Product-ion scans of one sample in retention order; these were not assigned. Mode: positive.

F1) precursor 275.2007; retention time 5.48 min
55.0550 <338>; 67.0549 <536>; 69.0705 <408>; 79.0548 <442>; 81.0704 <740>; 83.0861 <265>;
91.0547 <625>; 93.0703 <762>; 95.0860 <608>; 105.0703 <994>; 107.0859 <532>; 109.1016 <295>;
117.0702 <160>; 119.0858 <901>; 120.0892 <151>; 121.1015 <444>; 131.0856 <249>; 133.1013 <999>;
134.1047 <222>; 135.1169 <396>; 145.1013 <290>; 147.1169 <764>; 148.1205 <174>; 149.1328 <170>;
159.1168 <261>; 161.1326 <248>; 219.1742 <155>; 275.2006 <613>

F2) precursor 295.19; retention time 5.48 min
55.0550 <123>; 57.0705 <99>; 67.0549 <269>; 69.0705 <210>; 71.0860 <154>; 79.0548 <145>;
81.0704 <394>; 83.0860 <155>; 91.0546 <139>; 93.0703 <427>; 95.0497 <109>; 95.0859 <309>;
97.0652 <109>; 97.1014 <121>; 105.0701 <194>; 107.0858 <659>; 109.1015 <193>; 119.0857 <148>;
121.0648 <193>; 121.1014 <186>; 123.0806 <96>; 133.1012 <654>; 135.1168 <427>; 137.0965 <129>;
151.1118 <191>; 161.0958 <536>; 179.1066 <999>; 277.2162 <217>

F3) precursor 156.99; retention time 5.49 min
72.9377 <12>; 74.9381 <310>; 78.9976 <60>; 92.9485 <99>; 97.0080 <109>; 102.0918 <10>;
106.9923 <322>; 110.0716 <14>; 113.9639 <13>; 115.9643 <999>; 116.9727 <23>; 125.0027 <349>;
133.9747 <173>; 142.0778 <20>; 156.9905 <11>

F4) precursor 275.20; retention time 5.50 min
55.0549 <293>; 67.0548 <269>; 69.0705 <280>; 79.0548 <187>; 81.0703 <425>; 83.0860 <305>;
91.0546 <477>; 93.0703 <351>; 95.0859 <363>; 105.0702 <915>; 107.0859 <338>; 109.1013 <186>;
117.0700 <113>; 119.0857 <850>; 121.1012 <266>; 131.0857 <320>; 133.1012 <999>; 135.1166 <164>;
145.1010 <370>; 147.1168 <747>; 149.0956 <164>; 157.1011 <136>; 159.1161 <230>; 161.1328 <196>;
163.1116 <113>; 173.1324 <151>; 257.1896 <147>; 275.2003 <855>

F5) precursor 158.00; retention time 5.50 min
55.9351 <63>; 57.0705 <17>; 60.9869 <14>; 63.0029 <18>; 74.9381 <191>; 76.9335 <74>;
78.9975 <183>; 88.9689 <14>; 90.9482 <14>; 92.9485 <59>; 94.9441 <25>; 97.0080 <293>;
102.0917 <59>; 106.9922 <879>; 107.9506 <16>; 115.9643 <501>; 116.9604 <19>; 117.9597 <237>;
125.0026 <999>; 128.9509 <77>; 130.0077 <27>; 133.9746 <88>; 135.9455 <38>; 135.9701 <37>;
142.0777 <12>; 146.9611 <26>; 148.0186 <23>; 158.0030 <21>

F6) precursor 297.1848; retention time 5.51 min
67.0547 <82>; 69.0341 <203>; 69.0703 <61>; 71.0860 <54>; 81.0703 <139>; 83.0860 <57>;
95.0858 <174>; 109.1014 <131>; 111.0806 <341>; 113.0961 <62>; 147.0805 <164>; 159.0801 <80>;
173.0958 <126>; 185.0956 <202>; 187.1111 <140>; 197.0957 <69>; 199.1118 <61>; 201.1274 <63>;
211.1115 <999>; 212.1154 <67>; 223.1118 <65>; 225.1267 <271>; 237.1271 <205>; 250.1346 <55>;
253.1583 <92>; 264.1508 <88>; 279.1746 <142>; 297.1847 <64>

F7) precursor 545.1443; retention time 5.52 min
118.9692 <17>; 189.1042 <17>; 292.0031 <20>; 372.1212 <18>; 401.3120 <21>; 414.0730 <105>;
415.0784 <44>; 426.0758 <34>; 427.0801 <292>; 428.0851 <78>; 429.0994 <192>; 441.0994 <157>;
442.1042 <65>; 444.0828 <121>; 445.0909 <299>; 453.0962 <72>; 455.0740 <93>; 456.0842 <192>;
459.1067 <999>; 460.1118 <200>; 470.0999 <206>; 471.1073 <429>; 472.0777 <93>; 487.1011 <651>;
488.1025 <96>; 502.1236 <41>; 503.1264 <33>; 545.1413 <82>

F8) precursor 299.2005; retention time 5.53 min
55.0549 <90>; 83.0861 <125>; 85.0652 <87>; 95.0859 <77>; 99.0806 <102>; 109.1013 <68>;
147.0803 <122>; 159.0801 <79>; 161.0958 <66>; 171.0803 <72>; 173.0960 <563>; 185.0960 <165>;
187.1116 <400>; 197.0959 <167>; 198.1032 <68>; 199.1115 <336>; 201.1272 <199>; 211.1115 <578>;
212.1161 <75>; 213.1272 <999>; 214.1309 <90>; 215.1428 <116>; 225.1272 <231>; 227.1431 <70>;
239.1434 <113>; 241.1588 <107>; 281.1895 <250>; 299.2000 <98>

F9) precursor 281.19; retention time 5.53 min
55.0550 <135>; 67.0549 <169>; 69.0704 <169>; 71.0861 <251>; 81.0704 <211>; 83.0860 <176>;
95.0859 <473>; 99.0808 <106>; 109.1014 <454>; 147.0803 <162>; 147.1166 <80>; 161.0958 <94>;
171.0801 <102>; 173.0959 <459>; 185.0960 <180>; 187.1117 <373>; 197.0960 <299>; 199.1116 <203>;
211.1115 <999>; 212.1166 <91>; 225.1272 <630>; 237.1273 <107>; 238.1343 <81>; 239.1427 <326>;
252.1505 <193>; 253.1579 <107>; 266.1661 <101>; 281.1897 <633>

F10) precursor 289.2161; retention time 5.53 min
67.0547 <95>; 69.0703 <265>; 81.0704 <632>; 83.0858 <96>; 93.0702 <420>; 95.0859 <821>;
105.0701 <420>; 107.0857 <999>; 109.1015 <775>; 119.0856 <655>; 121.1014 <559>; 123.1170 <257>;
131.0853 <216>; 133.1011 <507>; 135.1164 <335>; 145.1010 <296>; 147.1167 <556>; 149.1326 <205>;
159.1166 <200>; 161.1327 <481>; 163.1480 <246>; 173.1327 <445>; 175.1483 <108>; 179.1062 <101>;
187.1477 <260>; 203.1789 <188>; 229.1946 <514>; 289.2157 <310>

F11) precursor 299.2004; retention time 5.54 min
55.0549 <119>; 83.0860 <139>; 85.0652 <89>; 99.0808 <106>; 109.1014 <87>; 147.0803 <145>;
159.0803 <91>; 171.0803 <83>; 173.0960 <556>; 174.0993 <131>; 185.0961 <163>; 187.1116 <468>;
188.1151 <109>; 197.0957 <138>; 198.1030 <100>; 199.1115 <378>; 200.1152 <102>; 201.1273 <206>;
211.1115 <539>; 212.1151 <161>; 213.1272 <999>; 214.1306 <270>; 215.1430 <114>; 225.1272 <240>;
239.1428 <106>; 281.1898 <183>; 282.1926 <90>; 299.1998 <81>

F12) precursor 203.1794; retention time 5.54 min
55.0549 <44>; 67.0547 <81>; 69.0705 <80>; 81.0704 <278>; 83.0860 <26>; 84.9602 <416>;
91.0546 <70>; 93.0703 <146>; 95.0860 <700>; 102.9704 <24>; 105.0702 <288>; 107.0859 <380>;
109.1015 <496>; 116.9518 <51>; 119.0858 <369>; 121.1014 <244>; 123.1171 <115>; 133.1014 <384>;
134.1049 <21>; 135.1166 <48>; 145.1011 <58>; 147.1169 <744>; 148.1202 <46>; 161.1326 <261>;
162.9739 <86>; 175.1484 <124>; 180.9841 <117>; 203.1796 <999>

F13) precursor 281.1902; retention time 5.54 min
55.0550 <117>; 69.0705 <116>; 83.0860 <126>; 95.0859 <424>; 109.1015 <431>; 147.0804 <175>;
159.0805 <84>; 161.0961 <109>; 171.0803 <104>; 173.0961 <481>; 174.0995 <91>; 185.0961 <213>;
187.1117 <384>; 197.0960 <342>; 198.1003 <80>; 199.1118 <224>; 211.1117 <999>; 212.1155 <229>;
225.1273 <672>; 226.1313 <207>; 237.1273 <103>; 238.1345 <102>; 239.1428 <331>; 240.1464 <93>;
252.1508 <205>; 253.1567 <144>; 266.1666 <118>; 281.1898 <638>

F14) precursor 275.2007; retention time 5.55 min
55.0550 <332>; 67.0549 <518>; 69.0706 <209>; 79.0548 <571>; 81.0704 <438>; 83.0860 <201>;
91.0547 <421>; 93.0704 <479>; 95.0860 <289>; 97.1016 <160>; 105.0703 <703>; 107.0496 <247>;
107.0859 <641>; 109.1015 <364>; 117.0702 <158>; 119.0858 <665>; 121.1014 <291>; 125.0963 <128>;
131.0857 <225>; 133.1013 <751>; 135.1168 <138>; 145.1012 <241>; 147.1169 <570>; 149.0962 <999>;
150.0995 <220>; 159.1169 <188>; 161.1324 <183>; 275.2006 <488>

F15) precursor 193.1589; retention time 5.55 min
55.0549 <95>; 67.0548 <74>; 69.0705 <245>; 71.0498 <180>; 81.0704 <162>; 85.0654 <150>;
93.0703 <270>; 95.0495 <314>; 95.0859 <234>; 97.1016 <117>; 105.0701 <121>; 107.0858 <330>;
109.0651 <999>; 109.1014 <159>; 111.0806 <89>; 119.0857 <298>; 121.1010 <107>; 123.0805 <105>;
123.1169 <266>; 133.1012 <314>; 135.0439 <69>; 135.1168 <430>; 137.0961 <202>; 147.1164 <70>;
149.1324 <121>; 151.1115 <75>; 175.1482 <511>; 193.1586 <715>

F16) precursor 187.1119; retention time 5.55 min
55.9351 <90>; 79.0547 <45>; 83.0860 <26>; 88.0219 <142>; 90.9480 <28>; 105.9347 <58>;
116.9517 <36>; 117.0699 <29>; 118.9429 <33>; 118.9673 <35>; 119.9754 <76>; 128.9508 <59>;
131.0856 <153>; 135.9453 <28>; 141.0697 <44>; 142.9507 <29>; 145.0649 <76>; 145.1012 <89>;
146.0723 <32>; 158.0726 <249>; 159.0804 <443>; 159.1167 <150>; 160.0837 <30>; 163.9404 <58>;
165.0066 <30>; 169.1013 <82>; 172.0882 <312>; 187.1116 <999>

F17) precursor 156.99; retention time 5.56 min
72.9378 <10>; 74.9381 <339>; 78.9975 <56>; 92.9485 <96>; 97.0080 <104>; 102.0916 <11>;
106.9923 <279>; 110.0714 <15>; 113.9642 <12>; 115.9643 <999>; 116.9731 <18>; 125.0027 <319>;
133.9747 <181>; 142.0775 <13>; 156.9911 <13>

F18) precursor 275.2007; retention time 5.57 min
55.0550 <371>; 67.0549 <577>; 69.0705 <262>; 79.0548 <559>; 81.0705 <481>; 83.0860 <210>;
91.0547 <543>; 93.0704 <450>; 95.0860 <313>; 97.1015 <135>; 105.0703 <906>; 107.0495 <280>;
107.0859 <633>; 109.1016 <376>; 117.0702 <149>; 119.0858 <894>; 121.1013 <283>; 131.0858 <315>;
133.1014 <998>; 145.1013 <448>; 147.1169 <735>; 149.0963 <999>; 159.1171 <308>; 161.1326 <222>;
173.1328 <131>; 229.1955 <193>; 257.1900 <196>; 275.2005 <935>

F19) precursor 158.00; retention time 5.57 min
55.9352 <66>; 57.0707 <18>; 60.9871 <12>; 63.0029 <14>; 72.9377 <12>; 74.9382 <210>;
76.9336 <85>; 78.9976 <172>; 90.9481 <15>; 92.9486 <62>; 94.9440 <24>; 97.0081 <297>;
102.0918 <71>; 106.9923 <906>; 114.9719 <12>; 115.9644 <548>; 116.9607 <25>; 117.9598 <251>;
125.0028 <999>; 128.9509 <86>; 130.0078 <21>; 133.9748 <89>; 135.9456 <42>; 135.9702 <47>;
142.0782 <13>; 146.9613 <22>; 148.0188 <22>; 158.0032 <19>

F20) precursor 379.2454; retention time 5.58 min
57.0705 <47>; 71.0859 <11>; 81.0702 <12>; 87.0623 <10>; 95.0496 <49>; 95.0860 <45>;
97.1014 <14>; 105.0337 <999>; 106.0373 <16>; 119.0856 <53>; 131.0855 <22>; 145.1008 <111>;
147.1169 <13>; 159.1161 <40>; 169.1010 <15>; 173.0959 <406>; 173.1314 <11>; 174.1001 <13>;
187.1481 <149>; 197.1323 <23>; 215.1425 <80>; 217.8150 <11>; 319.2216 <25>; 339.9606 <10>;
379.2456 <85>

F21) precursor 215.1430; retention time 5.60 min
63.9876 <59>; 81.0702 <17>; 105.0701 <20>; 107.0857 <17>; 119.0857 <50>; 121.0650 <23>;
131.0857 <48>; 142.0779 <18>; 143.0856 <18>; 145.1013 <277>; 146.1045 <21>; 155.0854 <56>;
157.1015 <48>; 158.0726 <42>; 159.0805 <61>; 159.1169 <40>; 171.1171 <26>; 172.0885 <43>;
173.0961 <999>; 173.1307 <47>; 174.0994 <74>; 182.1091 <30>; 186.1038 <23>; 187.1126 <24>;
187.1482 <69>; 197.1326 <45>; 200.1194 <20>; 215.1431 <277>

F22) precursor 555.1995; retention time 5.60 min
63.0383 <144>; 271.1688 <999>; 469.2402 <341>

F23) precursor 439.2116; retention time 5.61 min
53.0393 <13>; 57.0706 <15>; 81.0705 <13>; 95.0496 <45>; 95.0859 <18>; 105.0339 <999>;
106.0372 <105>; 107.0859 <16>; 109.1014 <14>; 119.0859 <27>; 121.1012 <12>; 131.0857 <18>;
135.0804 <14>; 145.1013 <86>; 146.1046 <15>; 155.0854 <12>; 159.0806 <13>; 159.1169 <14>;
169.1010 <16>; 173.0962 <100>; 174.0993 <17>; 182.1093 <22>; 187.1481 <116>; 188.1514 <28>;
197.1324 <55>; 198.1358 <14>; 215.1430 <110>; 216.1464 <31>

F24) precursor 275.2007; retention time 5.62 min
55.0550 <247>; 67.0549 <295>; 69.0706 <253>; 79.0548 <352>; 81.0705 <393>; 83.0860 <156>;
91.0547 <471>; 93.0704 <471>; 95.0861 <300>; 105.0703 <855>; 107.0859 <321>; 109.1017 <187>;
117.0703 <148>; 119.0858 <921>; 121.1015 <229>; 131.0857 <242>; 133.1014 <890>; 135.0808 <109>;
145.1013 <486>; 147.1169 <705>; 149.0961 <171>; 157.1012 <157>; 159.1171 <260>; 161.1325 <148>;
173.1325 <146>; 187.1486 <120>; 257.1894 <119>; 275.2007 <999>

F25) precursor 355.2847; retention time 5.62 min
55.0550 <224>; 57.0707 <173>; 64.0199 <206>; 67.0550 <532>; 69.0706 <464>; 79.0550 <172>;
81.0705 <964>; 83.0862 <399>; 93.0703 <320>; 95.0860 <999>; 97.1017 <372>; 105.0705 <135>;
107.0860 <357>; 109.1016 <627>; 119.0858 <182>; 121.1016 <440>; 123.1171 <433>; 133.1013 <316>;
135.1170 <330>; 137.1325 <152>; 147.1171 <247>; 149.1324 <269>; 161.1329 <323>; 163.1483 <259>;
175.1484 <170>; 190.9999 <130>; 245.2266 <308>; 263.2375 <238>

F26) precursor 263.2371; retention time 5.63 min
55.0550 <111>; 57.0706 <161>; 67.0549 <649>; 69.0705 <213>; 71.0862 <103>; 79.0549 <167>;
81.0704 <999>; 83.0861 <187>; 91.0548 <148>; 93.0704 <285>; 95.0860 <904>; 97.0653 <110>;
97.1016 <103>; 105.0702 <127>; 107.0859 <213>; 109.1015 <623>; 119.0858 <198>; 121.1013 <242>;
123.1171 <260>; 133.1013 <280>; 135.1169 <174>; 137.1327 <89>; 147.1169 <207>; 149.1328 <130>;
151.1483 <94>; 161.1325 <169>; 245.2265 <234>; 263.2372 <194>

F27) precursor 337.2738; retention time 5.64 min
55.0550 <265>; 57.0342 <339>; 57.0707 <97>; 64.0333 <121>; 67.0549 <665>; 69.0705 <522>;
79.0548 <118>; 81.0704 <970>; 83.0861 <394>; 91.0549 <86>; 93.0703 <222>; 95.0860 <999>;
97.1016 <269>; 105.0338 <136>; 105.0704 <112>; 107.0859 <205>; 109.1015 <559>; 119.0858 <116>;
121.1014 <198>; 123.1171 <278>; 133.1013 <150>; 135.1168 <121>; 137.1326 <128>; 147.1168 <118>;
149.1327 <105>; 161.1325 <91>; 263.2374 <112>; 337.2737 <101>

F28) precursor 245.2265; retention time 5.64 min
55.0549 <94>; 57.0706 <159>; 67.0549 <489>; 69.0705 <303>; 79.0546 <303>; 81.0704 <558>;
83.0861 <172>; 91.0547 <343>; 93.0703 <499>; 95.0860 <677>; 105.0703 <296>; 107.0858 <475>;
109.1015 <287>; 119.0858 <459>; 121.1014 <751>; 123.1170 <193>; 133.1013 <913>; 135.1167 <316>;
137.1325 <107>; 147.1169 <747>; 149.1325 <311>; 151.1482 <92>; 161.1324 <981>; 163.1480 <395>;
175.1480 <473>; 189.1642 <179>; 203.1800 <86>; 245.2263 <999>

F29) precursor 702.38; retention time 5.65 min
185.0424 <31>; 259.0802 <14>; 347.0946 <61>; 348.0996 <13>; 539.3190 <999>; 540.3226 <510>;
541.3243 <48>; 702.3751 <603>

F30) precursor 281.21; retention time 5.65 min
55.0550 <168>; 63.9925 <258>; 67.0549 <812>; 68.0582 <230>; 69.0705 <429>; 79.0547 <206>;
81.0340 <197>; 81.0704 <999>; 82.0737 <305>; 83.0860 <206>; 91.0546 <238>; 93.0703 <285>;
95.0495 <169>; 95.0859 <729>; 96.0893 <279>; 97.1017 <138>; 105.0703 <220>; 107.0858 <186>;
109.1015 <364>; 110.1047 <145>; 119.0859 <209>; 121.1013 <157>; 123.1169 <191>; 133.1012 <452>;
135.1167 <163>; 147.1168 <329>; 151.1118 <212>; 217.1944 <152>

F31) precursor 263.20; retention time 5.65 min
55.0550 <168>; 57.0705 <213>; 67.0549 <700>; 69.0705 <314>; 71.0860 <118>; 79.0547 <261>;
81.0339 <110>; 81.0704 <999>; 83.0860 <216>; 91.0546 <314>; 93.0703 <396>; 95.0859 <959>;
97.0651 <119>; 97.1017 <99>; 105.0701 <260>; 107.0858 <258>; 109.1014 <576>; 119.0857 <341>;
121.1013 <285>; 123.1170 <241>; 133.1012 <699>; 135.1169 <191>; 147.1168 <362>; 149.1322 <156>;
161.1323 <283>; 175.1479 <129>; 217.1949 <308>; 245.2260 <186>

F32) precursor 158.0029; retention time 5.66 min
55.9351 <68>; 63.0029 <15>; 74.9381 <206>; 76.9335 <81>; 78.9976 <171>; 90.9481 <14>;
92.9485 <60>; 94.9440 <25>; 95.0494 <18>; 97.0080 <340>; 102.0917 <60>; 106.9922 <890>;
115.9643 <526>; 116.9606 <22>; 116.9720 <16>; 117.9597 <265>; 125.0026 <999>; 128.9507 <75>;
130.0080 <27>; 131.0861 <13>; 133.9747 <90>; 135.9455 <48>; 135.9700 <41>; 142.0778 <32>;
146.9611 <20>; 148.0183 <20>; 153.9557 <14>; 158.0032 <16>

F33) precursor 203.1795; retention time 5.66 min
67.0548 <64>; 69.0705 <80>; 79.0546 <38>; 81.0704 <339>; 83.0860 <31>; 84.9602 <335>;
91.0548 <70>; 93.0702 <195>; 95.0859 <523>; 105.0701 <250>; 107.0858 <480>; 109.1015 <450>;
116.9518 <38>; 119.0857 <244>; 121.1013 <240>; 123.1169 <92>; 133.1012 <309>; 135.1171 <77>;
145.1013 <34>; 147.1168 <635>; 148.1203 <34>; 161.0958 <32>; 161.1326 <193>; 162.9734 <74>;
175.1481 <122>; 180.9838 <50>; 185.1326 <37>; 203.1794 <999>

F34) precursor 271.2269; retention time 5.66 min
55.0549 <282>; 57.0706 <248>; 65.9768 <120>; 67.0549 <413>; 69.0704 <571>; 81.0704 <713>;
83.0861 <403>; 93.0702 <222>; 95.0859 <811>; 97.1016 <136>; 105.0702 <248>; 107.0858 <397>;
109.1015 <999>; 119.0856 <292>; 121.1013 <344>; 123.1170 <112>; 133.1012 <135>; 135.1168 <254>;
145.1016 <122>; 147.1169 <260>; 149.1328 <395>; 159.1167 <93>; 161.1325 <337>; 163.1480 <274>;
175.1478 <353>; 187.1478 <124>; 201.1637 <289>; 215.1789 <217>

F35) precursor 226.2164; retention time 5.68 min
55.0549 <215>; 57.0705 <413>; 67.0549 <151>; 69.0704 <999>; 71.0498 <210>; 71.0861 <247>;
81.0703 <275>; 83.0859 <613>; 85.0651 <98>; 85.1015 <97>; 86.0604 <137>; 93.0701 <154>;
95.0859 <376>; 97.0651 <234>; 97.1014 <565>; 100.0760 <293>; 107.0858 <148>; 109.1013 <283>;
111.0805 <158>; 111.1169 <293>; 114.0915 <209>; 121.1012 <254>; 125.0963 <154>; 135.1167 <301>;
149.1322 <143>; 191.1791 <301>; 209.1893 <141>; 226.2164 <268>

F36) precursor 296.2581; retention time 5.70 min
55.0549 <108>; 57.0706 <886>; 67.0548 <413>; 69.0706 <228>; 71.0861 <999>; 79.0547 <110>;
81.0704 <711>; 83.0860 <164>; 93.0704 <277>; 95.0859 <391>; 97.0650 <106>; 97.1014 <111>;
105.0702 <87>; 107.0857 <148>; 109.1014 <237>; 119.0858 <102>; 121.1013 <309>; 123.0806 <120>;
123.1172 <251>; 127.1116 <92>; 133.1011 <108>; 135.1170 <138>; 137.0963 <91>; 139.1118 <103>;
141.1273 <410>; 147.1166 <89>; 169.1590 <112>; 183.1381 <347>

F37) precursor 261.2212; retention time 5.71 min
55.0549 <164>; 67.0548 <443>; 69.0705 <257>; 79.0547 <538>; 81.0704 <786>; 83.0860 <180>;
91.0546 <226>; 93.0703 <999>; 95.0859 <637>; 105.0701 <273>; 107.0858 <831>; 109.1014 <321>;
119.0856 <239>; 121.1013 <820>; 131.0856 <311>; 133.1012 <333>; 135.1168 <704>; 145.1011 <327>;
147.1167 <293>; 149.1324 <559>; 159.1168 <289>; 161.1325 <288>; 163.1479 <450>; 173.1324 <258>;
177.1638 <136>; 187.1482 <228>; 243.2105 <695>; 261.2212 <640>

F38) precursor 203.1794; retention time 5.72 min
55.0549 <68>; 57.0705 <44>; 67.0548 <98>; 69.0705 <97>; 79.0547 <25>; 81.0705 <356>;
83.0859 <46>; 84.9603 <271>; 91.0545 <68>; 93.0702 <161>; 95.0860 <581>; 102.9706 <28>;
105.0703 <282>; 107.0859 <357>; 109.1015 <458>; 119.0857 <316>; 121.1014 <230>; 123.1171 <120>;
133.1013 <371>; 135.1168 <53>; 145.1009 <58>; 147.1169 <837>; 161.0963 <77>; 161.1324 <238>;
162.9734 <64>; 175.1483 <87>; 180.9844 <80>; 203.1795 <999>

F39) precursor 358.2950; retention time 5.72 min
56.0502 <50>; 57.0706 <53>; 60.0451 <999>; 67.0549 <143>; 69.0705 <98>; 71.0861 <49>;
79.0547 <77>; 81.0341 <49>; 81.0705 <159>; 83.0860 <91>; 84.0450 <47>; 91.0547 <81>;
93.0702 <87>; 95.0860 <168>; 97.1014 <52>; 102.0554 <98>; 105.0703 <50>; 107.0861 <75>;
109.1015 <94>; 119.0855 <100>; 121.1014 <89>; 133.1012 <95>; 147.1169 <49>; 245.2265 <47>;
262.2529 <445>; 280.2633 <249>; 317.1777 <73>; 335.1885 <80>

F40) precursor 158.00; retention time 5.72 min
55.9352 <64>; 57.0706 <19>; 60.9869 <14>; 63.0027 <18>; 63.9572 <32>; 74.9382 <243>;
76.9336 <100>; 78.9976 <171>; 92.9486 <66>; 94.9440 <28>; 95.0499 <14>; 97.0081 <304>;
102.0918 <76>; 106.9923 <895>; 115.9644 <633>; 116.9606 <25>; 117.9598 <298>; 125.0028 <999>;
128.9510 <70>; 130.0081 <27>; 133.9748 <112>; 135.0569 <15>; 135.9456 <41>; 135.9703 <51>;
142.0780 <20>; 146.9617 <21>; 148.0184 <21>; 158.0035 <17>

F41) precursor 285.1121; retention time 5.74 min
69.0702 <14>; 91.0547 <19>; 95.0857 <16>; 103.0546 <50>; 107.0491 <17>; 116.9724 <25>;
131.0492 <851>; 132.0525 <38>; 173.0598 <56>; 179.0703 <54>; 181.0495 <999>; 182.0529 <49>;
233.8994 <44>; 238.8785 <25>; 243.1015 <18>; 268.1272 <36>; 269.0767 <15>; 285.1118 <857>

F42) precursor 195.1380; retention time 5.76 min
55.0550 <140>; 67.0549 <601>; 69.0705 <164>; 79.0548 <403>; 81.0340 <686>; 81.0704 <999>;
83.0497 <300>; 83.0860 <150>; 91.0547 <338>; 93.0703 <832>; 95.0860 <473>; 97.0652 <234>;
105.0703 <130>; 107.0858 <338>; 111.0807 <139>; 117.0702 <178>; 121.0651 <298>; 121.1014 <117>;
131.0856 <207>; 133.1013 <383>; 135.0444 <114>; 135.1169 <563>; 149.1325 <279>; 159.1168 <296>;
166.9954 <291>; 177.1273 <220>; 185.0060 <201>; 195.1382 <272>

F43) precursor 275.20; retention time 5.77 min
55.0550 <256>; 57.0705 <191>; 65.9352 <146>; 67.0548 <276>; 69.0705 <398>; 79.0550 <274>;
81.0703 <451>; 83.0861 <164>; 91.0548 <602>; 93.0703 <316>; 95.0862 <317>; 105.0702 <937>;
107.0496 <147>; 107.0861 <302>; 109.1013 <300>; 119.0858 <791>; 121.1013 <243>; 131.0857 <263>;
133.1013 <999>; 135.0803 <136>; 145.1012 <310>; 147.1167 <671>; 149.0964 <232>; 159.1168 <176>;
161.1326 <196>; 173.1327 <156>; 257.1903 <177>; 275.2005 <875>

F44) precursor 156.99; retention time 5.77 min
74.9381 <302>; 78.9976 <37>; 92.9485 <100>; 97.0080 <75>; 102.0917 <10>; 106.9923 <202>;
110.0716 <14>; 115.9643 <999>; 116.9728 <19>; 125.0027 <233>; 133.9747 <169>; 142.0778 <27>;
156.9907 <13>

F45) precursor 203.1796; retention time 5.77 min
55.0548 <38>; 57.0706 <31>; 67.0547 <79>; 69.0705 <131>; 81.0704 <293>; 83.0860 <38>;
84.9601 <259>; 91.0548 <95>; 93.0702 <140>; 95.0859 <593>; 96.0892 <20>; 105.0702 <375>;
107.0859 <321>; 109.1015 <421>; 119.0857 <378>; 121.1014 <268>; 123.1169 <88>; 133.1012 <396>;
134.1045 <32>; 135.1168 <58>; 145.1011 <48>; 147.1168 <999>; 148.1201 <65>; 161.1324 <282>;
162.9734 <48>; 175.1481 <112>; 180.9841 <64>; 203.1794 <953>

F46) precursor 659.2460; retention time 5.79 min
95.0495 <37>; 103.0546 <72>; 105.0337 <477>; 107.0858 <38>; 131.0491 <999>; 131.0856 <34>;
132.0526 <46>; 135.0803 <108>; 137.0953 <71>; 145.1011 <34>; 149.0964 <34>; 159.0808 <35>;
161.0959 <47>; 163.0752 <41>; 173.1325 <33>; 183.1169 <33>; 187.1118 <30>; 201.1275 <104>;
219.1376 <34>; 229.1219 <79>; 239.1065 <54>; 247.1325 <45>; 341.1718 <274>; 391.1517 <60>;
477.1879 <165>; 539.2022 <48>; 599.2232 <288>; 600.2240 <41>

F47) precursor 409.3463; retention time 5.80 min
69.0705 <124>; 81.0704 <289>; 93.0702 <209>; 95.0859 <698>; 105.0701 <206>; 107.0858 <516>;
109.1014 <411>; 119.0857 <226>; 121.1013 <530>; 123.1169 <169>; 133.1011 <301>; 135.1169 <268>;
145.1010 <136>; 147.1168 <305>; 149.1324 <606>; 159.1168 <126>; 161.1323 <234>; 163.1117 <198>;
163.1480 <401>; 173.1322 <87>; 175.1481 <383>; 177.1636 <745>; 187.1480 <264>; 189.1636 <327>;
191.1794 <132>; 201.1638 <157>; 203.1793 <999>; 205.1585 <605>

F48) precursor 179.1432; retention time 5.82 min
55.0186 <60>; 55.0550 <241>; 67.0549 <816>; 69.0705 <186>; 79.0548 <570>; 81.0341 <184>;
81.0704 <999>; 83.0497 <379>; 83.0861 <221>; 91.0547 <420>; 93.0704 <478>; 95.0496 <84>;
95.0860 <879>; 97.0652 <412>; 97.1016 <69>; 105.0702 <285>; 107.0860 <158>; 109.0653 <73>;
109.1016 <181>; 111.0807 <110>; 113.0963 <128>; 119.0858 <420>; 121.1014 <81>; 133.1013 <281>;
135.1169 <107>; 155.9747 <68>; 161.1325 <247>; 179.1431 <705>

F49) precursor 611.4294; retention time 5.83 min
61.9960 <17>; 299.1637 <34>; 317.2094 <999>; 318.2119 <71>; 335.2072 <920>; 336.2097 <116>;
353.2186 <151>; 392.9873 <26>; 422.7280 <19>; 579.3175 <22>

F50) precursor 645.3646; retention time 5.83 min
145.0158 <90>; 157.0160 <163>; 170.9949 <96>; 174.9900 <207>; 181.0527 <97>; 185.0107 <254>;
189.0055 <444>; 197.0112 <107>; 199.0266 <179>; 201.0054 <102>; 203.0214 <185>; 211.0265 <185>;
215.0215 <144>; 225.0433 <89>; 229.0369 <200>; 229.0728 <139>; 237.0783 <525>; 241.0731 <121>;
243.0892 <202>; 251.0936 <107>; 253.0731 <316>; 255.0888 <357>; 333.1736 <296>; 349.1461 <139>;
350.1496 <106>; 351.1461 <999>; 351.1852 <349>; 352.1493 <101>

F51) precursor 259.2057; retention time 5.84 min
55.0550 <193>; 69.0705 <119>; 71.0862 <134>; 81.0705 <116>; 83.0861 <205>; 91.0548 <135>;
93.0704 <107>; 95.0861 <129>; 105.0702 <460>; 117.0702 <244>; 119.0858 <203>; 129.0702 <210>;
131.0858 <214>; 133.0650 <193>; 133.1013 <237>; 143.0856 <250>; 145.1013 <271>; 147.1169 <265>;
157.1011 <198>; 159.1170 <215>; 161.1325 <342>; 171.1169 <145>; 173.1324 <154>; 185.1322 <136>;
189.1275 <999>; 199.1483 <131>; 241.1948 <152>; 259.2057 <461>

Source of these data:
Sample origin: Euphorbiaceae
Acquired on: Q-Exactive Plus
Preparation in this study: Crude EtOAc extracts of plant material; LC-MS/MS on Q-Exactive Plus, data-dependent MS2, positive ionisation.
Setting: New Caledonia
Method: Q-Exactive Plus, ddMS2, positive mode
Extract: ethyl acetate
Material: plant crude extract
Dataset: New Caledonian Euphorbiaceae part2
Repository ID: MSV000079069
